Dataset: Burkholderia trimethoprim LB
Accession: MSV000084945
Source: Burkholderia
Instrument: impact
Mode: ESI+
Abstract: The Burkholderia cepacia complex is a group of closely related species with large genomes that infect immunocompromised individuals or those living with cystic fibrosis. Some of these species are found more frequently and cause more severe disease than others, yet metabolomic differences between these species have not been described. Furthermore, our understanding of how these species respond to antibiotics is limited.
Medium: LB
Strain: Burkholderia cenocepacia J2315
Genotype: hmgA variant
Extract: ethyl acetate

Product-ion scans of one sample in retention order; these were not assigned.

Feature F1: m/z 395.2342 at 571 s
209.1287 50
217.1137 46
275.1754 149
292.2033 104
293.1878 93
302.1866 453
303.1887 109
376.2600 999
377.2630 444
378.2667 45
395.2331 774

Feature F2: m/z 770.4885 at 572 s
376.2598 439
377.2627 124
393.2863 248
394.2898 83
395.2326 192
395.7344 83
398.2415 999
399.2449 186
404.2391 94
404.7394 48
582.8597 165
583.3610 101
583.8625 46

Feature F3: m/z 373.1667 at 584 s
91.0534 66
119.0491 999
120.0520 120
175.0138 50
209.1288 66
237.1117 76
292.2017 67
302.1862 76

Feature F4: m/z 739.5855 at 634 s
90.0548 456
334.2748 54
352.2846 153
370.2952 999
371.2982 215

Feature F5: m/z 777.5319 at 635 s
392.2773 198
393.2826 47
408.2423 999
409.2441 240
777.5291 334

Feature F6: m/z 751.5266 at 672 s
325.2738 999
326.2781 213
466.2937 299
467.2991 74

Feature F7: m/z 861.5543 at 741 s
390.2316 159
450.2533 999
451.2568 231
861.5507 396

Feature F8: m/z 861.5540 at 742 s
390.2319 149
450.2529 999
451.2567 248
452.2584 40
861.5505 400

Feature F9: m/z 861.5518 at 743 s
390.2311 137
450.2520 999
451.2550 247
861.5487 417

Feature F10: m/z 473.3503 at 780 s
95.0849 62
112.0282 190
131.0012 159
217.1276 196
223.0498 169
267.1633 144
285.1737 114
303.1842 74
322.2261 999
322.7280 371
323.2291 85
359.2110 153
473.3490 185

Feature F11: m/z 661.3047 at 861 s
115.0862 92
455.1379 215
605.2408 132
606.2394 47
661.3036 999

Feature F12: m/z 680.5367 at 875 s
115.0864 61
231.1427 132
350.2578 716
350.7592 290
351.2605 84
353.2661 999
354.2698 167
515.3961 334
515.8976 228
516.3987 76

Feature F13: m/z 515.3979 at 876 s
85.1011 49
112.0280 248
131.0016 134
223.0488 235
231.1431 363
240.1476 67
295.1949 187
313.2049 122
313.2762 42
331.2162 52
350.2578 999
350.7598 412
351.2609 103
387.2419 173
515.3960 384

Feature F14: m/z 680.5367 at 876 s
115.0866 40
231.1433 136
350.2580 777
350.7595 338
351.2607 86
353.2663 999
354.2700 158
515.3959 328
515.8979 216
516.3993 77

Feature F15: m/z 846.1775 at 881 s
350.2574 999
350.7590 405
351.2602 104
515.3950 387
515.8967 248
516.3979 91

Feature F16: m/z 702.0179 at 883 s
95.0852 49
239.2371 95
294.2788 55
536.8766 53
537.3766 44
563.5026 999
564.5062 167

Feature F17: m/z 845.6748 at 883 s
350.2574 999
350.7594 436
351.2599 106
515.3954 477
515.8973 307
516.3975 94

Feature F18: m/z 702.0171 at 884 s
95.0855 55
239.2373 86
294.2791 54
325.2736 40
536.8773 60
563.5032 999
564.5074 149

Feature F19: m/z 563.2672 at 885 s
81.0698 51
85.1004 42
95.0854 102
109.1025 50
504.2506 73
563.2648 999

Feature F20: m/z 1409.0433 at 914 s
563.5047 999
564.5084 368
565.5105 68
704.5250 100
1409.0432 382

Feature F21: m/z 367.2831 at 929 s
102.0909 41
116.1069 69
123.1164 40
283.2634 54
367.2818 999

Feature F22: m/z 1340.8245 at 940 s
563.5028 999
564.5062 364
565.5092 69
704.5217 390
705.5255 148
1340.8214 212

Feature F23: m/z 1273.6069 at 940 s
581.2421 405
582.2455 120
637.3046 999
638.3079 343
639.3113 66
1273.6007 427

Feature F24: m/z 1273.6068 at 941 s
581.2427 140
582.2462 41
637.3054 999
638.3085 344
639.3113 66
1273.6029 333

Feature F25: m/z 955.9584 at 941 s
581.2426 294
582.2466 94
637.3055 999
638.3089 375
639.3121 77

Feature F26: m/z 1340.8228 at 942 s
563.5034 999
564.5073 364
565.5100 64
704.5228 402
705.5258 167
1340.8212 227

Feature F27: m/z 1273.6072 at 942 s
581.2429 182
582.2463 51
637.3055 999
638.3090 410
639.3117 85
1273.6035 282

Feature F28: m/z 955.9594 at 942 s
581.2422 300
582.2457 95
637.3047 999
638.3082 360
639.3110 77

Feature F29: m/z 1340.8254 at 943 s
563.5030 999
564.5065 358
565.5097 66
704.5217 409
705.5248 155
1340.8202 214

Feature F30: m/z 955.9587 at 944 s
581.2425 327
582.2463 100
637.3049 999
638.3079 361
639.3113 74

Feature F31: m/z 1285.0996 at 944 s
581.2424 120
637.3046 999
638.3095 317
639.3117 56
659.2858 660
660.2913 225
661.2917 51
966.4418 123
966.9418 133
967.4481 80
1273.6047 430
1274.6058 302
1275.6089 129
1285.0922 246

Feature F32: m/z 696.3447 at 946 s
147.1175 78
337.0241 172
393.0856 234
394.0915 54
525.1802 188
526.1810 53
581.2436 370
582.2458 132
637.3041 688
638.3065 235
656.2779 51
659.2867 999
660.2883 109
665.2778 40
665.7838 44

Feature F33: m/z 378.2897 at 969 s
112.0284 202
123.1169 149
131.0014 312
149.0123 90
323.2257 184
341.2389 190
378.2889 999

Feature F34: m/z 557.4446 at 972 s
95.0850 52
112.0276 373
131.0017 123
197.1285 101
223.0488 231
245.1592 732
254.1640 122
323.2272 199
324.2336 63
341.2370 155
341.3065 69
359.2458 59
378.2892 999
378.7912 562
379.2934 133
415.2738 201
557.4443 809

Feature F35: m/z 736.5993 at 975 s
378.2886 318
378.7909 139
379.2933 47
381.2971 999
382.3004 208
557.4426 152
557.9445 123
558.4453 45
563.5018 104
564.5057 46

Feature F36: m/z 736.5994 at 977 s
378.2894 213
378.7909 112
381.2978 999
382.3012 193
557.4437 151
557.9440 102
558.4458 40
563.5024 163
564.5064 64

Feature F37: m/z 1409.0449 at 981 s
563.5041 999
564.5078 396
565.5098 77
704.5235 109
705.5295 42
1409.0447 397

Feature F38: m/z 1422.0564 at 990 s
156.0424 43
563.5037 999
564.5080 413
565.5112 61
718.5388 257
719.5405 114
1422.0560 552

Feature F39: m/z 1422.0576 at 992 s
563.5042 999
564.5076 316
565.5107 75
718.5397 265
719.5422 120
1422.0563 450

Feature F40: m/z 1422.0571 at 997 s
156.0421 45
563.5029 999
564.5073 325
565.5095 66
718.5363 232
719.5395 105
1422.0520 494

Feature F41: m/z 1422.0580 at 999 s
156.0425 49
563.5030 999
564.5061 379
565.5098 63
718.5368 250
719.5400 115
1422.0498 502

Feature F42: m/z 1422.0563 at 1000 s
563.5032 999
564.5068 367
565.5084 64
718.5378 252
719.5415 96
1422.0487 471

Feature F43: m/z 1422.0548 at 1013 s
563.5038 999
564.5069 349
565.5098 68
718.5375 275
719.5406 120
1422.0531 513

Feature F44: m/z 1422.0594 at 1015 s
563.5034 999
564.5065 375
565.5106 66
718.5383 255
719.5413 93
1422.0531 438

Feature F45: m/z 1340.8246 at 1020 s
294.2786 40
563.5026 999
564.5070 356
565.5101 72
704.5233 545
705.5250 210
706.5275 44
1340.8214 175

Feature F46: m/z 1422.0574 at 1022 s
563.5032 999
564.5067 392
565.5098 70
718.5369 261
719.5424 90
1422.0552 449

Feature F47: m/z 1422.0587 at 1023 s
563.5027 999
564.5067 371
565.5112 71
718.5361 261
719.5424 108
1422.0533 573

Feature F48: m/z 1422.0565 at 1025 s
563.5023 999
564.5057 353
565.5085 62
718.5370 221
719.5417 83
1422.0504 424

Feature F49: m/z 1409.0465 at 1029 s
563.5034 999
564.5069 398
565.5097 76
704.5219 105
705.5266 41
1409.0408 346

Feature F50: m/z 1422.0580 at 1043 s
563.5035 999
564.5073 401
565.5097 69
718.5390 284
719.5405 117
1422.0562 528

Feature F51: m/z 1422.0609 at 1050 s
563.5027 999
564.5073 326
565.5092 52
718.5377 238
719.5414 106
1422.0542 531

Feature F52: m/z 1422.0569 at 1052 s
156.0416 57
563.5042 999
564.5083 321
565.5104 57
718.5407 281
719.5405 93
1422.0571 574

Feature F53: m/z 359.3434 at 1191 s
122.0833 76
123.0921 396
135.0908 49
359.3421 999

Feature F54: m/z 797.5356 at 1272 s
95.0848 46
195.0035 999
603.5342 63
797.5344 539

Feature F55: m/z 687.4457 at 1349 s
549.4868 42
685.4345 999
687.4415 143
